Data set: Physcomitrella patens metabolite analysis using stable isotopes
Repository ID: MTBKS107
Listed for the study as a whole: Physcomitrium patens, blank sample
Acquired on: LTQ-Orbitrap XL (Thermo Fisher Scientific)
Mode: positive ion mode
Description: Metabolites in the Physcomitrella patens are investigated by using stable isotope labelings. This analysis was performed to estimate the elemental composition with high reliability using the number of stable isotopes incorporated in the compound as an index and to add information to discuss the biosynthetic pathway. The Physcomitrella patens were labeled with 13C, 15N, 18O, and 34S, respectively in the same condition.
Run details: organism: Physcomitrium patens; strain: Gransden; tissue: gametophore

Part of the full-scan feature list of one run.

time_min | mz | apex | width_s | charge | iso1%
15.91 | 458.139 | 1.7e5 | 13 | - | -
15.91 | 423.187 | 1.4e5 | 8 | - | -
15.93 | 262.129 | 3.5e5 | 14 | 1 | 13
15.93 | 1145.382 | 2.1e5 | 8 | 1 | 48
15.96 | 163.152 | 4.5e5 | 9 | 2 | 16
15.96 | 783.195 | 4.5e5 | 8 | 1 | 35
15.96 | 325.296 | 2.6e5 | 11 | 1 | 20
15.96 | 144.048 | 2.4e5 | 14 | - | -
15.98 | 836.228 | 4.9e5 | 7 | 1 | 36
15.98 | 706.212 | 1.8e5 | 8 | 1 | 36
15.98 | 306.101 | 1.2e5 | 11 | - | -
16.01 | 750.375 | 7.3e5 | 9 | 1 | 38
16.01 | 604.144 | 7.2e5 | 17 | 1 | 25
16.01 | 392.088 | 5.3e5 | 14 | 1 | 15
16.01 | 392.113 | 4.3e5 | 14 | - | -
16.01 | 189.123 | 1.3e5 | 11 | - | -
16.03 | 515.187 | 3.9e5 | 14 | 1 | 25
16.03 | 203.139 | 1.4e5 | 15 | - | -
16.06 | 402.207 | 3.8e5 | 9 | 2 | 49
16.06 | 410.165 | 3.5e5 | 9 | 2 | 27
16.06 | 411.163 | 3.4e5 | 8 | 2 | 27
16.06 | 273.779 | 2.8e5 | 9 | 3 | 40
16.06 | 274.444 | 2.6e5 | 11 | 3 | 43
16.06 | 803.408 | 1.5e5 | 8 | - | -
16.08 | 265.112 | 3.9e5 | 17 | 1 | 18
16.08 | 133.086 | 1.4e5 | 14 | - | -
16.11 | 327.210 | 2.4e5 | 9 | 2 | 36
16.11 | 180.135 | 2.2e5 | 8 | 2 | 23
16.13 | 315.108 | 8.1e5 | 11 | 1 | 15
16.13 | 180.643 | 6.8e5 | 14 | - | -
16.13 | 236.678 | 3.0e5 | 9 | 2 | 24
16.13 | 279.086 | 2.7e5 | 11 | 1 | 18
16.13 | 219.065 | 2.2e5 | 9 | 1 | 11
16.13 | 261.076 | 1.7e5 | 11 | - | -
16.13 | 390.140 | 1.5e5 | 9 | 1 | 21
16.13 | 547.123 | 1.4e5 | 17 | 1 | 33
16.21 | 364.124 | 1.2e5 | 8 | - | -
16.24 | 456.154 | 2.3e5 | 19 | - | -
16.24 | 458.149 | 2.0e5 | 17 | - | -
16.26 | 359.272 | 4.3e5 | 11 | - | -
16.26 | 359.269 | 2.8e5 | 9 | - | -
16.26 | 238.598 | 1.6e5 | 12 | - | -
16.29 | 180.151 | 7.6e5 | 8 | 2 | 15
16.29 | 300.207 | 6.7e5 | 8 | 1 | 18
16.29 | 180.138 | 6.6e5 | 8 | 2 | 17
16.29 | 353.189 | 4.3e5 | 8 | 2 | 41
16.29 | 180.155 | 3.3e5 | 9 | 2 | 23
16.29 | 180.132 | 3.3e5 | 8 | 2 | 39
16.29 | 180.124 | 2.9e5 | 8 | - | -
16.29 | 180.163 | 2.9e5 | 6 | 2 | 20
16.29 | 216.150 | 2.5e5 | 9 | 1 | 23
16.29 | 120.081 | 2.3e5 | 9 | - | -
16.29 | 180.159 | 2.3e5 | 8 | 2 | 20
16.29 | 418.080 | 2.3e5 | 9 | - | -
16.29 | 180.129 | 2.3e5 | 11 | 2 | 22
16.29 | 180.158 | 2.2e5 | 14 | 2 | 21
16.29 | 420.076 | 2.1e5 | 11 | 1 | 16
16.29 | 272.212 | 2.1e5 | 8 | - | -
16.29 | 180.165 | 2.1e5 | 9 | 2 | 28
16.29 | 180.175 | 2.0e5 | 6 | - | -
16.29 | 180.128 | 2.0e5 | 9 | 3 | 22
16.29 | 188.107 | 1.9e5 | 8 | - | -
16.29 | 180.162 | 1.9e5 | 8 | 2 | 32
16.29 | 180.111 | 1.8e5 | 9 | - | -
16.29 | 180.171 | 1.7e5 | 6 | - | -
16.29 | 180.115 | 1.7e5 | 5 | - | -
16.29 | 180.652 | 1.5e5 | 12 | - | -
16.29 | 180.179 | 1.5e5 | 6 | - | -
16.29 | 180.176 | 1.5e5 | 8 | - | -
16.29 | 198.367 | 1.4e5 | 11 | - | -
16.29 | 180.173 | 1.4e5 | 6 | - | -
16.29 | 188.624 | 1.4e5 | 8 | - | -
16.29 | 180.109 | 1.3e5 | 9 | - | -
16.29 | 188.616 | 1.2e5 | 8 | - | -
16.29 | 180.184 | 1.2e5 | 12 | - | -
16.31 | 342.233 | 7.4e5 | 8 | 2 | 34
16.31 | 363.202 | 6.8e5 | 9 | 2 | 44
16.31 | 356.212 | 6.6e5 | 8 | 2 | 47
16.31 | 180.135 | 5.4e5 | 8 | 2 | 20
16.31 | 180.153 | 5.1e5 | 11 | 2 | 15
16.31 | 181.144 | 5.1e5 | 8 | - | -
16.31 | 244.144 | 4.8e5 | 8 | 1 | 13
16.31 | 180.136 | 3.7e5 | 11 | 2 | 30
16.31 | 180.649 | 2.8e5 | 12 | - | -
16.31 | 180.650 | 2.1e5 | 9 | - | -
16.31 | 180.127 | 2.0e5 | 11 | 3 | 21
16.31 | 180.160 | 1.9e5 | 8 | 2 | 24
16.31 | 180.121 | 1.9e5 | 11 | 2 | 18
16.31 | 180.166 | 1.6e5 | 9 | 2 | 37
16.31 | 359.264 | 1.5e5 | 8 | - | -
16.31 | 359.303 | 1.3e5 | 8 | - | -
16.31 | 180.105 | 1.3e5 | 8 | - | -
16.31 | 180.116 | 1.3e5 | 9 | 2 | 27
16.31 | 180.183 | 1.2e5 | 8 | - | -
16.34 | 362.194 | 4.0e5 | 8 | 2 | 39
16.34 | 711.418 | 3.5e5 | 13 | 1 | 34
16.34 | 180.156 | 2.3e5 | 9 | 2 | 20
16.34 | 180.131 | 1.8e5 | 9 | 2 | 28
16.34 | 180.168 | 1.7e5 | 9 | - | -
16.34 | 395.257 | 1.3e5 | 26 | 1 | 22
16.36 | 163.133 | 2.6e5 | 16 | - | -
16.36 | 723.381 | 2.5e5 | 6 | 1 | 34
16.36 | 432.218 | 1.3e5 | 6 | 2 | 40
16.39 | 725.397 | 3.9e5 | 14 | 1 | 46
16.39 | 417.734 | 3.0e5 | 8 | 2 | 48
16.44 | 335.134 | 6.9e5 | 13 | 1 | 13
16.44 | 349.113 | 4.9e5 | 10 | - | -
16.44 | 370.171 | 4.2e5 | 17 | 1 | 15
16.47 | 133.086 | 1.6e5 | 21 | - | -
16.47 | 312.165 | 1.4e5 | 21 | - | -
16.50 | 522.182 | 1.8e5 | 15 | 1 | 24
16.53 | 382.134 | 3.5e5 | 17 | 1 | 14
16.53 | 493.214 | 3.0e5 | 15 | 1 | 22
16.53 | 365.108 | 2.5e5 | 15 | 1 | 22
16.53 | 430.318 | 1.8e5 | 7 | - | -
16.53 | 521.246 | 1.7e5 | 12 | 1 | 20
16.53 | 270.145 | 1.3e5 | 10 | - | -
16.56 | 377.641 | 4.3e5 | 12 | - | -
16.56 | 378.639 | 2.9e5 | 12 | 2 | 43
16.56 | 249.061 | 2.7e5 | 15 | - | -
16.56 | 119.070 | 1.7e5 | 15 | - | -
16.56 | 317.123 | 1.7e5 | 15 | - | -
16.59 | 395.674 | 2.3e5 | 9 | 1 | 10
16.59 | 193.107 | 1.5e5 | 9 | - | -
16.59 | 195.088 | 1.3e5 | 93 | - | -
16.62 | 223.660 | 2.6e5 | 9 | 2 | 29
16.62 | 210.134 | 2.6e5 | 9 | - | -
16.62 | 339.201 | 2.5e5 | 11 | 1 | 15
16.62 | 238.165 | 2.3e5 | 11 | - | -
16.62 | 415.117 | 1.6e5 | 16 | - | -
16.62 | 207.647 | 1.5e5 | 9 | - | -
16.65 | 163.096 | 8.6e5 | 7 | - | -
16.65 | 378.141 | 1.7e5 | 20 | - | -
16.65 | 386.166 | 1.4e5 | 16 | 1 | 18
16.68 | 396.177 | 6.1e5 | 14 | 1 | 17
16.68 | 954.368 | 5.9e5 | 11 | 1 | 38
16.68 | 477.688 | 4.5e5 | 11 | 2 | 37
16.68 | 383.155 | 4.0e5 | 15 | 1 | 16
16.71 | 674.277 | 2.6e5 | 11 | 1 | 29
16.71 | 376.124 | 2.5e5 | 11 | 1 | 17
16.71 | 409.218 | 1.2e5 | 9 | - | -
16.74 | 117.091 | 3.7e5 | 12 | 1 | 5
16.74 | 649.292 | 2.7e5 | 10 | 1 | 31
16.74 | 212.141 | 2.2e5 | 10 | 2 | 23
16.74 | 317.207 | 2.1e5 | 15 | 1 | 14
16.74 | 363.105 | 1.5e5 | 13 | - | -
16.74 | 716.251 | 1.3e5 | 14 | 1 | 32
16.77 | 468.171 | 8.7e5 | 15 | 1 | 17
16.77 | 666.318 | 5.9e5 | 10 | 1 | 29
16.77 | 708.292 | 3.4e5 | 10 | 1 | 27
16.77 | 691.266 | 3.0e5 | 8 | 1 | 29
16.77 | 400.181 | 2.1e5 | 13 | 1 | 13
16.77 | 210.551 | 1.8e5 | 15 | - | -
16.77 | 370.207 | 1.8e5 | 10 | - | -
16.77 | 487.239 | 1.8e5 | 10 | 1 | 15
16.77 | 487.202 | 1.7e5 | 10 | 1 | 18
16.81 | 414.161 | 1.7e5 | 17 | 1 | 17
16.81 | 281.099 | 1.6e5 | 12 | - | -
16.81 | 396.186 | 1.3e5 | 10 | - | -
16.84 | 288.192 | 6.9e5 | 14 | 1 | 15
16.84 | 378.202 | 3.8e5 | 12 | 1 | 23
16.84 | 779.258 | 3.3e5 | 10 | 1 | 30
16.84 | 173.136 | 2.6e5 | 8 | 2 | 28
16.84 | 144.048 | 1.6e5 | 43 | - | -
16.84 | 379.124 | 1.6e5 | 17 | 1 | 17
16.84 | 197.629 | 1.4e5 | 10 | - | -
16.84 | 345.265 | 1.4e5 | 10 | - | -
16.87 | 243.686 | 6.3e5 | 10 | 2 | 26
16.87 | 733.240 | 3.8e5 | 12 | 1 | 27
16.87 | 331.102 | 2.7e5 | 19 | 1 | 15
16.87 | 454.156 | 1.5e5 | 14 | 1 | 23
16.91 | 750.267 | 3.0e5 | 12 | 1 | 28
16.91 | 421.043 | 1.6e5 | 21 | 1 | 14
16.91 | 412.181 | 1.4e5 | 16 | - | -
16.91 | 261.137 | 1.4e5 | 12 | - | -
16.94 | 448.194 | 8.6e5 | 14 | 1 | 19
16.94 | 274.176 | 3.3e5 | 12 | 1 | 15
16.94 | 585.287 | 3.2e5 | 15 | - | -
16.94 | 447.123 | 2.2e5 | 16 | 1 | 19
16.94 | 261.153 | 1.2e5 | 11 | - | -
16.97 | 521.282 | 6.2e5 | 7 | 1 | 23
16.97 | 705.271 | 5.6e5 | 11 | 1 | 29
16.97 | 671.324 | 4.2e5 | 8 | 1 | 28
16.97 | 132.102 | 2.6e5 | 18 | 1 | 8
16.97 | 262.142 | 2.0e5 | 9 | - | -
17.00 | 555.276 | 2.9e5 | 8 | 1 | 26
17.00 | 261.139 | 2.9e5 | 13 | - | -
17.00 | 757.369 | 1.6e5 | 14 | 1 | 40
17.00 | 133.086 | 1.6e5 | 11 | - | -
17.00 | 261.151 | 1.5e5 | 11 | - | -
17.00 | 379.188 | 1.4e5 | 9 | 2 | 34
17.03 | 223.660 | 3.8e5 | 9 | 2 | 26
17.05 | 445.133 | 6.6e5 | 15 | 1 | 22
17.05 | 309.097 | 3.1e5 | 13 | - | -
17.05 | 462.161 | 1.5e5 | 9 | 1 | 16
17.05 | 146.118 | 1.2e5 | 11 | - | -
17.07 | 154.050 | 2.7e5 | 9 | - | -
17.07 | 784.197 | 1.7e5 | 9 | 1 | 27
17.07 | 351.191 | 1.4e5 | 6 | 2 | 31
17.10 | 231.050 | 3.6e5 | 28 | 1 | 10
17.10 | 409.215 | 1.5e5 | 6 | 2 | 55
17.10 | 394.161 | 1.4e5 | 9 | 1 | 25
17.10 | 307.139 | 1.3e5 | 6 | - | -
17.12 | 340.217 | 1.4e5 | 12 | - | -
17.12 | 553.268 | 1.2e5 | 5 | - | -
17.15 | 261.108 | 5.1e5 | 17 | 1 | 13
17.15 | 579.176 | 1.8e5 | 12 | - | -
17.18 | 163.039 | 4.5e5 | 9 | - | -
17.18 | 388.088 | 2.7e5 | 9 | - | -
17.21 | 187.144 | 9.2e5 | 11 | 2 | 28
17.21 | 187.159 | 8.4e5 | 14 | 2 | 20
17.21 | 529.247 | 7.1e5 | 6 | 2 | 69
17.21 | 187.163 | 6.0e5 | 11 | 2 | 15
17.21 | 187.139 | 6.0e5 | 9 | 2 | 27
17.21 | 187.167 | 5.4e5 | 9 | 2 | 21
17.21 | 317.202 | 5.4e5 | 9 | 2 | 37
17.21 | 120.081 | 3.7e5 | 6 | - | -
17.21 | 188.657 | 3.3e5 | 11 | - | -
17.21 | 700.295 | 3.2e5 | 6 | - | -
17.21 | 187.186 | 3.2e5 | 8 | - | -
17.21 | 187.127 | 3.0e5 | 6 | 2 | 13
17.21 | 187.132 | 2.9e5 | 14 | 2 | 41
17.21 | 187.113 | 2.5e5 | 6 | - | -
17.21 | 187.118 | 2.4e5 | 6 | 3 | 26
17.21 | 187.189 | 2.3e5 | 9 | - | -
17.21 | 187.175 | 2.3e5 | 9 | 2 | 25
17.21 | 633.397 | 2.3e5 | 9 | - | -
17.21 | 187.123 | 2.2e5 | 9 | 2 | 26
17.21 | 223.108 | 2.1e5 | 8 | - | -
17.21 | 187.172 | 2.1e5 | 28 | 2 | 30
17.21 | 543.226 | 2.0e5 | 8 | - | -
17.21 | 681.407 | 1.9e5 | 8 | - | -
17.21 | 187.193 | 1.8e5 | 9 | - | -
17.21 | 187.089 | 1.8e5 | 11 | - | -
17.21 | 373.273 | 1.8e5 | 13 | - | -
17.21 | 371.061 | 1.8e5 | 9 | - | -
17.21 | 187.449 | 1.7e5 | 8 | - | -
17.21 | 187.214 | 1.6e5 | 5 | - | -
17.23 | 244.145 | 8.9e5 | 9 | 1 | 13
17.23 | 247.165 | 5.5e5 | 9 | - | -
17.23 | 300.207 | 3.2e5 | 9 | 1 | 22
17.23 | 198.370 | 2.2e5 | 9 | - | -
17.23 | 188.107 | 2.1e5 | 8 | - | -
17.23 | 341.207 | 1.9e5 | 8 | - | -
17.23 | 188.613 | 1.8e5 | 11 | - | -
17.23 | 188.643 | 1.8e5 | 9 | - | -
17.23 | 188.635 | 1.8e5 | 11 | - | -
17.23 | 188.621 | 1.8e5 | 11 | - | -
17.23 | 216.150 | 1.6e5 | 9 | - | -
17.23 | 188.654 | 1.5e5 | 12 | - | -
17.23 | 349.223 | 1.4e5 | 9 | - | -
17.23 | 188.650 | 1.4e5 | 9 | - | -
17.23 | 363.220 | 1.2e5 | 9 | - | -
17.26 | 420.734 | 9.2e5 | 9 | 2 | 46
17.26 | 187.166 | 4.6e5 | 9 | 2 | 25
17.26 | 187.137 | 4.5e5 | 11 | 2 | 25
17.26 | 187.168 | 3.2e5 | 9 | 2 | 18
17.26 | 187.170 | 3.0e5 | 12 | 2 | 19
17.26 | 415.713 | 3.0e5 | 9 | 2 | 54
17.26 | 187.658 | 2.9e5 | 16 | - | -
17.26 | 187.176 | 2.8e5 | 8 | 2 | 20
17.26 | 187.121 | 2.2e5 | 12 | 3 | 22
17.26 | 187.184 | 2.0e5 | 9 | - | -
17.26 | 188.632 | 1.8e5 | 11 | - | -
17.26 | 399.231 | 1.4e5 | 8 | - | -
17.26 | 578.124 | 1.4e5 | 14 | - | -
17.26 | 578.134 | 1.3e5 | 9 | - | -
17.28 | 187.142 | 6.9e5 | 13 | 2 | 31
17.28 | 187.160 | 6.0e5 | 11 | 2 | 15
17.28 | 840.460 | 5.7e5 | 12 | 1 | 39
17.28 | 187.164 | 2.7e5 | 28 | 2 | 34
17.28 | 187.133 | 1.8e5 | 8 | 2 | 35
17.28 | 935.335 | 1.6e5 | 6 | - | -
17.28 | 373.269 | 1.5e5 | 11 | - | -
17.28 | 187.644 | 1.5e5 | 16 | - | -
17.28 | 187.664 | 1.4e5 | 11 | - | -
17.28 | 187.198 | 1.3e5 | 14 | - | -
17.28 | 220.118 | 1.3e5 | 12 | - | -
17.28 | 187.180 | 1.2e5 | 16 | - | -
17.31 | 783.475 | 6.4e5 | 19 | 1 | 39
17.31 | 878.350 | 3.0e5 | 8 | 1 | 41
17.31 | 215.156 | 2.8e5 | 9 | - | -
17.33 | 339.312 | 8.7e5 | 9 | 1 | 17
17.33 | 428.213 | 5.9e5 | 10 | 1 | 22
17.33 | 223.660 | 2.9e5 | 7 | 2 | 30
17.33 | 458.129 | 2.1e5 | 13 | - | -
17.33 | 830.418 | 1.7e5 | 22 | 1 | 45
17.36 | 821.365 | 1.8e5 | 8 | 1 | 63
17.36 | 475.156 | 1.5e5 | 10 | - | -
17.39 | 294.101 | 7.2e5 | 10 | 1 | 11
17.39 | 395.674 | 4.0e5 | 8 | 2 | 41
17.39 | 313.103 | 2.9e5 | 18 | - | -
17.42 | 575.151 | 8.5e5 | 9 | 1 | 28
17.42 | 359.281 | 6.3e5 | 8 | 1 | 18
17.42 | 672.261 | 4.4e5 | 14 | 1 | 34
17.42 | 309.181 | 3.4e5 | 9 | - | -
17.44 | 409.273 | 3.0e5 | 20 | 1 | 24
17.44 | 631.199 | 1.5e5 | 8 | - | -
17.44 | 718.267 | 1.3e5 | 9 | - | -
17.47 | 521.282 | 7.4e5 | 7 | 1 | 22
17.47 | 662.220 | 4.0e5 | 14 | 1 | 40
17.47 | 205.109 | 2.3e5 | 12 | - | -
17.47 | 286.228 | 2.2e5 | 9 | - | -
17.47 | 573.240 | 1.9e5 | 9 | 1 | 29
17.47 | 198.374 | 1.8e5 | 4 | - | -
17.47 | 314.213 | 1.7e5 | 25 | - | -
17.47 | 205.084 | 1.7e5 | 12 | - | -
17.47 | 205.078 | 1.6e5 | 7 | - | -
17.47 | 262.142 | 1.6e5 | 9 | - | -
17.47 | 205.082 | 1.6e5 | 10 | - | -
17.47 | 578.332 | 1.5e5 | 6 | - | -
17.47 | 205.111 | 1.4e5 | 12 | - | -
17.47 | 144.081 | 1.4e5 | 10 | - | -
17.49 | 465.235 | 6.1e5 | 9 | 1 | 24
17.49 | 206.094 | 6.0e5 | 10 | 1 | 14
17.49 | 146.060 | 4.6e5 | 10 | - | -
17.49 | 188.657 | 2.7e5 | 9 | - | -
17.49 | 174.091 | 2.5e5 | 10 | - | -
17.49 | 373.272 | 2.4e5 | 9 | - | -
17.49 | 373.323 | 2.3e5 | 15 | - | -
17.49 | 132.102 | 2.1e5 | 11 | - | -
17.49 | 188.628 | 1.9e5 | 14 | - | -
17.49 | 633.434 | 1.9e5 | 9 | 1 | 38
17.49 | 373.318 | 1.9e5 | 11 | - | -
17.49 | 188.639 | 1.7e5 | 12 | - | -
17.49 | 187.662 | 1.6e5 | 9 | - | -
17.49 | 578.192 | 1.5e5 | 10 | - | -
17.49 | 578.167 | 1.3e5 | 12 | - | -
17.49 | 578.268 | 1.3e5 | 14 | - | -
17.52 | 517.193 | 7.4e5 | 9 | 1 | 28
17.52 | 289.197 | 7.3e5 | 9 | 2 | 42
17.52 | 373.304 | 6.7e5 | 14 | 1 | 21
17.52 | 511.229 | 6.4e5 | 9 | 1 | 27
17.52 | 681.323 | 2.5e5 | 7 | 1 | 28
17.52 | 159.092 | 2.4e5 | 10 | - | -
17.52 | 188.625 | 1.9e5 | 12 | - | -
17.52 | 373.311 | 1.9e5 | 26 | - | -
17.52 | 188.617 | 1.7e5 | 12 | - | -
17.52 | 723.418 | 1.7e5 | 9 | - | -
17.52 | 641.277 | 1.5e5 | 10 | - | -
17.52 | 188.610 | 1.4e5 | 12 | - | -
17.52 | 188.646 | 1.3e5 | 15 | - | -
17.52 | 340.218 | 1.3e5 | 11 | - | -
17.52 | 188.650 | 1.2e5 | 10 | - | -
17.54 | 585.229 | 6.5e5 | 10 | 1 | 31
17.54 | 362.213 | 3.7e5 | 7 | 2 | 45
17.54 | 314.214 | 2.9e5 | 6 | 1 | 27
17.54 | 611.266 | 2.5e5 | 10 | 1 | 32
17.56 | 607.177 | 1.5e5 | 9 | - | -
17.56 | 171.065 | 1.5e5 | 11 | - | -
17.56 | 753.428 | 1.3e5 | 13 | 1 | 43
17.59 | 735.225 | 5.3e5 | 9 | 1 | 32
17.59 | 557.234 | 2.1e5 | 11 | 1 | 23
17.61 | 583.214 | 2.0e5 | 15 | - | -
17.61 | 600.215 | 1.9e5 | 9 | 1 | 27
17.61 | 312.167 | 1.4e5 | 8 | - | -
17.64 | 519.230 | 2.7e5 | 9 | 1 | 20
17.67 | 372.639 | 7.7e5 | 11 | 2 | 31
17.69 | 135.102 | 6.1e5 | 6 | 1 | 9
17.69 | 428.302 | 2.8e5 | 8 | 1 | 25
17.69 | 558.277 | 2.4e5 | 10 | 1 | 32
17.69 | 224.186 | 1.3e5 | 8 | - | -
17.72 | 398.292 | 6.5e5 | 8 | 1 | 24
17.72 | 178.134 | 2.5e5 | 8 | - | -
17.72 | 222.652 | 1.7e5 | 10 | 2 | 30
17.72 | 393.636 | 1.5e5 | 12 | 2 | 37
17.72 | 567.176 | 1.3e5 | 10 | - | -
17.75 | 163.039 | 2.2e5 | 5 | - | -
17.75 | 231.170 | 2.0e5 | 10 | - | -
17.75 | 361.113 | 1.6e5 | 13 | 1 | 18
17.75 | 396.150 | 1.3e5 | 13 | 1 | 17
17.77 | 367.160 | 2.1e5 | 12 | - | -
17.77 | 248.113 | 1.9e5 | 12 | - | -
17.80 | 348.111 | 5.2e5 | 11 | 1 | 12
17.80 | 386.647 | 3.2e5 | 13 | 2 | 45
17.80 | 387.645 | 2.2e5 | 15 | 2 | 37
17.87 | 488.189 | 1.5e5 | 17 | 1 | 20
17.90 | 147.044 | 7.6e5 | 6 | - | -
17.90 | 223.660 | 6.4e5 | 12 | - | -
17.90 | 480.161 | 2.3e5 | 14 | 1 | 25
17.94 | 457.112 | 2.2e5 | 12 | 1 | 17
17.94 | 649.224 | 1.6e5 | 14 | 1 | 32
17.94 | 396.176 | 1.5e5 | 24 | - | -
17.97 | 519.230 | 3.9e5 | 12 | 1 | 27
18.00 | 390.212 | 1.9e5 | 10 | 1 | 30
18.00 | 390.140 | 1.8e5 | 18 | 1 | 20
18.00 | 483.090 | 1.2e5 | 14 | 1 | 20
18.04 | 283.081 | 7.3e5 | 16 | 1 | 13
18.04 | 834.314 | 2.1e5 | 10 | 1 | 32
18.04 | 906.288 | 2.1e5 | 12 | 1 | 40
18.04 | 992.288 | 1.6e5 | 8 | 1 | 43
18.04 | 520.166 | 1.3e5 | 14 | 1 | 25
18.04 | 499.054 | 1.3e5 | 14 | - | -
18.07 | 395.674 | 4.0e5 | 22 | - | -
18.07 | 377.087 | 1.5e5 | 16 | 1 | 22
18.10 | 531.135 | 5.6e5 | 29 | 1 | 26
18.10 | 214.655 | 4.9e5 | 10 | 2 | 26
18.10 | 581.304 | 3.0e5 | 10 | 1 | 27
18.10 | 363.129 | 2.3e5 | 30 | - | -
18.10 | 516.198 | 2.1e5 | 12 | 1 | 26
